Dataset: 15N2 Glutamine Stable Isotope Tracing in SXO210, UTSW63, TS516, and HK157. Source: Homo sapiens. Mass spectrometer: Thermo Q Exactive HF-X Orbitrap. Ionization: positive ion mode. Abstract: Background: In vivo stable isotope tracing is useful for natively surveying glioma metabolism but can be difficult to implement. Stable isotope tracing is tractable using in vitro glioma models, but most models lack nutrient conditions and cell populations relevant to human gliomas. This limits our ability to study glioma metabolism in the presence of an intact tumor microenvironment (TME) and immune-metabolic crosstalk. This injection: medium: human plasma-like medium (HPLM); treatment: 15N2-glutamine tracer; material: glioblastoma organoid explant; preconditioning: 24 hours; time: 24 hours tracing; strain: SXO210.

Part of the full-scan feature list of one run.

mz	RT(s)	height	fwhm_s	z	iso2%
248.138	186	8.5e4	14	-	-
427.312	186	7.1e4	9	-	-
219.611	186	7.0e4	10	-	-
131.081	186	6.2e4	7	-	-
136.061	188	2.5e5	31	-	-
373.061	188	1.4e5	21	-	-
227.110	188	8.4e4	7	-	-
652.535	188	7.1e4	5	-	-
208.108	189	1.3e5	23	-	-
352.305	189	1.3e5	7	-	-
164.091	189	1.2e5	24	-	-
194.154	189	1.2e5	14	-	-
432.236	189	1.1e5	18	-	-
272.149	189	9.1e4	25	-	-
480.404	189	9.0e4	11	-	-
84.081	189	8.6e4	8	-	-
166.097	190	1.3e6	39	-	-
146.980	190	9.8e5	22	-	-
227.116	190	3.5e5	21	-	-
458.346	190	2.3e5	11	-	-
502.372	190	2.0e5	78	-	-
785.650	190	1.4e5	19	-	-
664.325	190	1.0e5	8	-	-
109.076	190	7.3e4	13	-	-
415.210	191	2.8e5	43	-	-
212.088	191	1.9e5	8	-	-
770.602	191	8.1e4	9	-	-
338.289	191	7.4e4	7	-	-
311.133	191	6.7e4	16	-	-
572.435	192	2.0e5	64	-	-
170.081	192	1.3e5	19	-	-
229.198	192	1.1e5	8	-	-
125.107	192	7.6e4	11	-	-
377.228	193	2.2e5	46	-	-
471.386	193	1.5e5	34	-	-
807.570	193	1.3e5	18	-	-
385.152	193	1.1e5	19	-	-
676.545	193	1.1e5	8	-	-
372.100	193	8.1e4	21	-	-
207.123	194	7.1e5	49	-	-
814.626	194	1.3e5	30	-	-
284.294	194	1.2e5	45	-	-
514.393	196	1.5e5	49	-	-
212.100	197	2.5e5	33	-	-
89.071	197	1.3e5	25	-	-
787.666	197	1.1e5	16	-	-
756.581	197	8.7e4	11	-	-
250.093	198	1.2e6	40	-	-
705.589	198	4.3e5	33	-	-
216.159	198	3.0e5	23	-	-
272.294	198	2.2e5	39	-	-
769.590	198	1.7e5	48	-	-
431.382	198	1.6e5	62	-	-
170.154	198	1.4e5	14	-	-
518.320	198	1.4e5	13	-	-
466.351	198	1.2e5	33	-	-
839.634	198	1.2e5	30	-	-
355.069	198	9.7e4	25	-	-
394.351	198	8.9e4	11	-	-
182.190	198	7.2e4	16	-	-
126.091	198	6.9e4	14	-	-
158.154	199	1.8e5	29	-	-
284.221	199	1.5e5	25	-	-
797.587	199	7.7e4	10	-	-
432.278	199	7.6e4	9	-	-
336.180	199	6.6e4	17	-	-
512.415	199	6.6e4	14	-	-
198.148	200	5.8e5	18	-	-
212.088	200	1.8e5	13	-	-
126.102	200	8.0e4	11	-	-
416.213	200	7.1e4	15	-	-
440.356	201	2.1e5	37	-	-
114.066	201	1.3e5	24	-	-
613.553	201	8.8e4	16	-	-
111.092	201	7.0e4	9	-	-
160.901	201	6.5e4	9	-	-
478.388	202	8.3e4	14	-	-
227.104	202	7.9e4	11	-	-
360.200	204	2.9e5	17	-	-
198.079	204	2.0e5	19	-	-
482.404	204	1.4e5	49	-	-
718.572	204	1.4e5	18	-	-
445.184	204	1.3e5	15	-	-
178.122	204	1.2e5	9	-	-
96.922	204	1.2e5	8	-	-
663.452	204	1.2e5	14	-	-
701.557	204	1.2e5	11	-	-
447.116	204	1.1e5	7	-	-
77.860	204	7.1e4	18	-	-
257.149	205	1.9e5	26	-	-
309.126	205	1.4e5	23	-	-
498.344	205	1.4e5	32	-	-
792.495	205	1.2e5	11	2	-
194.084	205	1.2e5	31	-	-
82.052	205	1.2e5	24	-	-
464.142	205	1.2e5	31	-	-
107.085	205	7.3e4	9	-	-
482.322	206	6.0e5	24	1	-
467.331	206	1.7e5	15	-	-
546.398	206	1.7e5	35	-	-
468.367	206	1.7e5	19	-	-
365.206	206	1.3e5	24	-	-
508.375	206	1.3e5	11	-	-
345.282	206	1.2e5	19	-	-
426.372	206	1.0e5	13	-	-
503.294	206	9.9e4	11	-	-
704.515	206	9.3e4	13	-	-
226.180	207	1.2e6	18	-	-
244.190	207	7.9e5	15	1	-
122.096	207	4.2e5	33	-	-
480.306	207	3.1e5	17	-	-
212.101	207	2.9e5	6	-	-
98.071	207	2.6e5	6	-	-
208.169	207	2.3e5	25	-	-
438.296	207	2.0e5	23	-	-
246.206	207	2.0e5	25	-	-
274.164	207	1.7e5	24	-	-
239.148	207	1.6e5	29	-	-
660.486	207	1.6e5	24	-	-
98.984	207	1.6e5	24	-	-
368.278	207	1.3e5	9	-	-
528.666	207	1.1e5	11	-	-
400.243	207	8.1e4	13	-	-
443.354	208	3.7e5	21	-	-
768.588	208	2.0e5	11	-	-
124.052	208	1.6e5	14	-	-
452.231	208	1.5e5	27	-	-
313.175	208	1.1e5	55	-	-
652.536	208	8.3e4	11	-	-
157.133	208	7.3e4	11	-	-
440.335	209	2.0e5	17	-	-
383.216	209	1.8e5	25	-	-
290.268	209	1.8e5	32	-	-
207.133	209	1.6e5	27	-	-
482.359	209	1.3e5	32	-	-
309.104	209	1.3e5	22	-	-
399.249	209	1.2e5	9	-	-
189.113	209	1.1e5	53	-	-
166.097	210	1.2e6	30	1	-
346.330	210	3.0e5	37	-	-
415.323	210	2.8e5	13	-	-
355.062	210	2.6e5	33	-	-
468.343	210	2.3e5	18	-	-
194.154	210	1.9e5	15	-	-
87.100	210	1.4e5	21	-	-
468.307	210	1.3e5	21	-	-
119.085	210	1.2e5	15	-	-
231.170	210	1.1e5	6	-	-
160.096	210	9.7e4	15	-	-
227.560	210	8.7e4	11	-	-
298.345	210	8.6e4	14	-	-
416.335	212	1.2e6	21	1	-
102.091	212	9.5e5	23	-	-
388.226	212	2.4e5	33	-	-
310.200	212	2.2e5	37	-	-
231.143	212	1.9e5	48	-	-
230.174	212	1.8e5	6	-	-
109.101	212	1.8e5	41	-	-
160.042	212	1.7e5	10	-	-
97.076	212	1.6e5	9	-	-
143.081	212	1.5e5	19	-	-
110.071	212	1.4e5	26	-	-
316.247	212	1.4e5	10	-	-
262.110	212	1.3e5	31	-	-
363.288	212	9.4e4	15	-	-
272.149	212	6.9e4	7	-	-
227.116	213	7.9e5	14	-	-
250.050	213	7.1e5	34	-	-
339.288	213	2.4e5	21	-	-
251.096	213	1.7e5	16	-	-
227.095	213	1.5e5	10	-	-
131.081	213	1.5e5	34	-	-
529.000	213	1.3e5	8	-	-
227.108	213	1.2e5	16	-	-
134.071	213	1.2e5	40	-	-
213.113	213	1.2e5	21	-	-
602.445	213	7.9e4	7	-	-
247.636	214	4.0e5	16	-	-
386.288	214	3.0e5	16	-	-
454.291	214	2.9e5	16	-	-
227.143	214	2.6e5	13	-	-
164.091	214	2.1e5	14	-	-
188.091	214	1.5e5	26	-	-
213.094	214	1.2e5	43	-	-
328.211	214	1.1e5	35	-	-
96.044	214	1.1e5	19	-	-
283.174	214	1.0e5	38	-	-
146.980	215	8.0e5	22	-	-
227.136	215	1.8e5	17	-	-
212.237	215	1.1e5	18	-	-
229.198	215	7.7e4	9	-	-
227.187	216	5.0e5	15	2	-
225.250	216	4.5e5	22	-	-
262.200	216	3.8e5	26	-	-
396.181	216	3.3e5	13	-	-
621.897	216	2.0e5	11	-	-
184.578	216	1.5e5	6	-	-
376.356	216	1.4e5	26	-	-
266.172	216	1.2e5	19	-	-
72.081	216	1.1e5	15	-	-
117.102	216	8.8e4	8	-	-
604.258	216	8.1e4	7	-	-
388.304	217	7.8e5	17	-	-
87.044	217	2.8e5	31	-	-
226.115	217	2.5e5	14	-	-
268.099	217	1.7e5	41	-	-
155.081	217	1.3e5	66	-	-
84.081	217	1.2e5	33	-	-
211.037	217	8.6e4	8	-	-
212.603	218	3.0e5	16	2	-
341.304	218	2.8e5	10	-	-
226.619	218	2.4e5	11	-	-
198.594	218	2.4e5	11	-	-
271.177	218	2.0e5	18	-	-
583.321	218	1.8e5	14	-	-
81.070	218	1.4e5	43	-	-
541.347	218	1.2e5	29	-	-
169.133	218	1.1e5	29	-	-
113.309	218	9.7e4	11	-	-
213.159	218	9.6e4	50	-	-
860.538	218	7.8e4	20	-	-
216.159	220	2.8e5	15	-	-
228.123	220	2.7e5	14	-	-
664.325	220	2.6e5	8	-	-
374.325	220	2.6e5	32	-	-
212.101	220	2.3e5	15	-	-
244.263	220	2.2e5	22	-	-
193.133	220	1.6e5	41	-	-
601.332	220	1.5e5	8	-	-
453.060	220	1.2e5	8	-	-
253.190	220	1.2e5	29	-	-
227.185	221	4.4e5	6	-	-
101.071	221	2.8e5	26	-	-
389.307	221	1.7e5	13	-	-
459.164	221	1.5e5	26	-	-
233.112	221	1.5e5	26	-	-
424.199	221	1.3e5	15	-	-
477.174	221	1.1e5	14	-	-
440.312	221	1.1e5	17	-	-
113.308	221	1.0e5	15	-	-
426.342	221	9.9e4	15	-	-
546.279	221	9.6e4	9	-	-
199.152	221	7.9e4	8	-	-
227.117	222	9.4e5	16	-	-
227.129	222	7.8e5	13	2	-
227.132	222	4.4e5	16	2	-
209.041	222	4.2e5	25	-	-
469.233	222	4.0e5	23	1	-
816.571	222	3.1e5	32	-	-
221.169	222	2.4e5	22	-	-
104.016	222	2.2e5	33	-	-
524.296	222	2.2e5	11	-	-
219.108	222	2.0e5	23	-	-
402.232	222	1.9e5	18	-	-
248.137	222	1.9e5	8	-	-
227.100	222	1.6e5	16	-	-
231.023	222	1.6e5	16	-	-
358.258	222	1.3e5	16	-	-
828.514	222	1.1e5	10	-	-
652.535	222	1.0e5	22	-	-
446.258	222	9.7e4	25	-	-
228.028	222	8.2e4	5	-	-
272.149	222	7.1e4	14	-	-
235.120	223	1.4e6	13	2	-
526.312	223	4.8e5	15	1	-
227.058	223	4.5e5	25	-	-
94.929	223	2.1e5	10	-	-
160.901	223	2.1e5	10	-	-
227.144	223	1.5e5	8	-	-
219.611	223	1.4e5	16	-	-
172.133	223	1.4e5	15	-	-
782.605	223	1.3e5	9	-	-
144.065	223	1.2e5	7	-	-
334.337	223	9.5e4	10	-	-
139.988	223	9.4e4	21	-	-
160.096	223	8.7e4	8	-	-
111.091	223	8.7e4	9	-	-
166.086	223	7.1e4	29	-	-
248.169	224	3.1e5	33	-	-
453.254	224	2.3e5	9	-	-
288.216	224	1.9e5	27	-	-
834.524	224	1.6e5	37	1	-
284.294	224	1.4e5	17	-	-
214.180	224	1.4e5	27	-	-
346.309	224	1.3e5	17	-	-
206.139	224	7.2e4	17	-	-
239.094	225	1.3e5	44	-	-
228.231	225	1.2e5	30	-	-
388.253	225	8.0e4	9	-	-
864.572	225	5.9e4	14	-	-
360.273	226	8.0e5	16	1	-
275.141	226	3.7e5	11	-	-
242.283	226	2.9e5	30	-	-
172.152	226	2.3e5	12	-	-
155.154	226	1.6e5	11	-	-
340.745	226	1.4e5	14	-	-
209.012	226	1.4e5	17	-	-
238.141	226	1.3e5	11	-	-
862.555	226	1.3e5	24	1	-
96.922	226	1.1e5	21	-	-
858.524	226	1.1e5	18	-	-
178.107	226	1.1e5	7	-	-
194.138	226	1.1e5	7	-	-
213.113	226	1.0e5	10	-	-
297.159	226	9.8e4	12	-	-
302.205	226	9.2e4	8	-	-
602.444	226	8.3e4	12	-	-
342.246	226	8.1e4	7	-	-
405.198	226	7.4e4	14	-	-
239.174	228	1.3e6	15	1	-
358.206	228	3.2e5	10	-	-
546.253	228	1.4e5	8	-	-
287.051	228	1.2e5	6	-	-
104.992	228	1.2e5	18	-	-
87.091	228	8.5e4	10	-	-
300.470	228	7.0e4	7	-	-
341.242	229	2.0e5	10	-	-
72.044	229	9.6e4	38	-	-
115.086	229	5.6e4	8	-	-
188.127	229	5.6e4	8	-	-
194.997	230	1.1e5	24	-	-
234.206	230	9.1e4	13	-	-
795.608	230	9.0e4	15	-	-
154.122	230	7.1e4	10	-	-
158.117	230	5.3e4	6	-	-
362.304	231	9.2e5	14	1	14
346.221	231	1.5e5	10	-	-
114.073	231	1.2e5	45	-	-
182.190	231	8.5e4	28	-	-
209.153	231	8.2e4	10	-	-
284.609	231	7.3e4	10	-	-
654.551	231	6.3e4	12	-	-
422.183	231	4.3e4	12	-	-
332.242	232	1.4e6	14	1	-
261.188	232	4.7e5	9	-	-
210.134	232	3.5e5	14	-	-
392.351	232	1.9e5	28	-	-
226.143	232	1.6e5	12	-	-
123.079	232	1.3e5	17	-	-
176.091	232	6.8e4	10	-	-
843.591	232	4.4e4	15	-	-
340.393	232	4.3e4	5	-	-
797.622	233	8.6e4	14	-	-
806.567	233	8.3e4	14	-	-
123.080	233	8.2e4	15	-	-
503.296	233	6.7e4	10	-	-
142.086	233	4.3e4	7	-	-
518.221	234	4.4e5	9	1	-
511.322	234	1.9e5	16	-	-
380.172	234	9.1e4	29	-	-
450.268	234	8.0e4	15	-	-
798.540	234	6.5e4	7	-	-
498.398	234	5.1e4	8	-	-
105.070	234	4.9e4	24	-	-
85.028	234	4.4e4	8	-	-
152.070	236	1.6e5	10	-	-
143.081	236	9.7e4	20	-	-
123.117	236	5.2e4	9	-	-
156.138	236	5.1e4	10	-	-
459.270	236	5.0e4	6	-	-
258.169	237	2.7e5	14	-	-
184.133	237	1.8e5	9	-	-
190.107	237	1.6e5	12	-	-
194.081	237	1.3e5	12	-	-
202.143	237	1.2e5	13	-	-
150.079	237	1.2e5	10	-	-
230.247	237	8.2e4	27	-	-
656.567	237	8.0e4	23	-	-
415.231	237	6.5e4	6	-	-
124.039	237	5.2e4	19	-	-
192.138	237	5.1e4	13	-	-
200.164	237	4.9e4	7	-	-
388.253	237	4.7e4	13	-	-
100.112	238	2.2e5	20	-	-
225.250	238	1.8e5	20	-	-
145.133	238	1.0e5	7	-	-
724.524	238	6.1e4	17	-	-
149.060	238	4.9e4	9	-	-
150.127	238	4.7e4	21	-	-
193.001	239	2.4e5	38	-	-
174.112	239	1.1e5	14	-	-
193.123	239	8.9e4	17	-	-
117.102	239	8.7e4	15	-	-
844.603	239	6.1e4	7	-	-
206.066	239	4.4e4	15	-	-
194.119	240	3.2e5	9	-	-
176.037	240	1.8e5	12	-	-
373.097	240	1.1e5	12	-	-
297.153	240	1.1e5	10	-	-
139.050	240	8.7e4	39	-	-
330.226	240	7.8e4	17	-	-
170.117	240	7.6e4	20	-	-
212.100	240	7.4e4	10	-	-
158.098	240	6.6e4	22	-	-
602.444	240	6.2e4	9	-	-
607.554	240	4.3e4	6	-	-
132.102	241	9.6e5	16	-	-
334.273	241	3.7e5	14	-	-
314.180	241	2.8e5	9	-	-
206.102	241	1.2e5	12	-	-
